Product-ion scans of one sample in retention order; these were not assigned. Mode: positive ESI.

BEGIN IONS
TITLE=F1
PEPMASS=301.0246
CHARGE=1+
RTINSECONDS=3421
56.8990 183
99.1011 237
111.1100 283
123.1030 217
126.0811 190
210.9721 615
214.9060 358
217.0810 203
218.8770 221
242.0430 999
254.8491 264
255.1910 243
259.8270 213
283.1641 472
END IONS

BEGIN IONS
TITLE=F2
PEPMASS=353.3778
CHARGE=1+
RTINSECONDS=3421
55.9740 250
57.0131 999
58.9631 351
69.1030 442
71.0640 522
83.0780 211
85.0871 502
99.0050 692
100.0110 400
101.1151 231
125.0710 186
148.9840 259
230.0841 251
293.0621 300
END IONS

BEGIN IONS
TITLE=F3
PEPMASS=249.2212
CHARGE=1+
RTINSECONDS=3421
56.9900 587
58.9530 321
69.0251 133
86.0220 266
118.0880 599
121.0510 180
123.1431 160
132.9651 320
137.0431 263
147.0641 162
149.0361 140
160.0620 210
161.0780 999
193.1340 887
END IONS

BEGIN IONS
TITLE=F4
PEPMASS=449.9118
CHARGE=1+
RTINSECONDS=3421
98.9760 999
206.9630 89
208.9991 291
210.9180 435
212.8951 163
319.1560 129
320.9241 284
321.7891 86
346.8730 139
355.0421 308
377.4391 89
389.4510 94
431.8020 90
433.1030 91
END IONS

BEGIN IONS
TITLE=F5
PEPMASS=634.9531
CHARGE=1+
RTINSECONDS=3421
379.0800 218
384.8970 364
426.7980 999
442.7280 315
450.9350 206
458.9940 260
468.7910 340
492.8321 219
510.9691 253
525.7521 225
539.8620 219
545.1140 300
552.7921 193
617.3350 195
END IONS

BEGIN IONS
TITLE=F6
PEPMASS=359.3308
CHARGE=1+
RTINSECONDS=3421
54.9250 59
72.9960 24
74.9920 20
81.0020 40
99.1301 999
100.1070 362
161.0600 32
177.1341 52
207.0940 19
225.2210 22
226.1600 38
269.1840 33
270.1411 112
341.3430 31
END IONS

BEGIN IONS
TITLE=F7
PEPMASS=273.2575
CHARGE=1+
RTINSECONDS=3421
56.9700 380
68.8920 370
69.9410 320
71.0000 330
80.9480 322
83.0490 394
85.0500 481
114.0080 332
135.0251 509
186.8980 702
189.1741 489
199.1100 561
203.1820 562
255.0481 999
END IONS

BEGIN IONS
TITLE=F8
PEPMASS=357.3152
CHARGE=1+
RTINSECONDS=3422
57.0450 192
73.0610 753
74.9960 185
90.9301 657
91.9970 210
93.0321 153
94.9620 112
99.0541 219
215.2310 116
271.1790 148
283.3470 112
285.0000 136
285.9660 235
287.0310 999
END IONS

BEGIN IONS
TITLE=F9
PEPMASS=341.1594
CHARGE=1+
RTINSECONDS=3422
54.9580 139
73.0601 484
81.0570 54
82.9791 19
85.0440 26
91.0160 480
98.9810 999
217.9210 39
225.8250 19
245.8390 20
269.1110 36
283.1440 22
322.9970 25
324.8850 157
END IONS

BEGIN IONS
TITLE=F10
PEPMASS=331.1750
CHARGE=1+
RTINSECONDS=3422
73.0460 63
81.0181 52
90.9400 38
95.0820 45
99.0840 999
117.0681 91
150.0811 37
161.0680 36
215.0941 55
224.9821 60
228.1831 46
228.9580 175
259.0171 42
271.1220 64
END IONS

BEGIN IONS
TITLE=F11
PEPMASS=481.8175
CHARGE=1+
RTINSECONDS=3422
141.8471 999
209.1651 410
216.0850 654
298.1310 285
368.2870 846
383.3701 466
389.7491 728
407.4050 493
407.7690 967
408.1780 344
422.1810 304
425.9961 371
431.7810 369
461.8780 309
END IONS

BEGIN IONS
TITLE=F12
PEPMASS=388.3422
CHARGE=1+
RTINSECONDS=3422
56.9960 179
71.0730 167
73.0030 99
101.0500 216
111.0650 488
129.0970 999
147.0850 492
161.9960 110
218.9530 102
225.9511 108
226.9390 118
227.9931 118
247.0680 153
354.9491 122
END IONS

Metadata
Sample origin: Homo sapiens
Mass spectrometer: Orbitrap Eclipse
Study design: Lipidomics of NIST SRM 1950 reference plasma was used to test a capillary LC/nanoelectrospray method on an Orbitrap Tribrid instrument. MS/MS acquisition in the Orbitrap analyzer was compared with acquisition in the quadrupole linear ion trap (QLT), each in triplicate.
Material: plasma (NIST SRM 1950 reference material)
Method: MS/MS in quadrupole linear ion trap
Study: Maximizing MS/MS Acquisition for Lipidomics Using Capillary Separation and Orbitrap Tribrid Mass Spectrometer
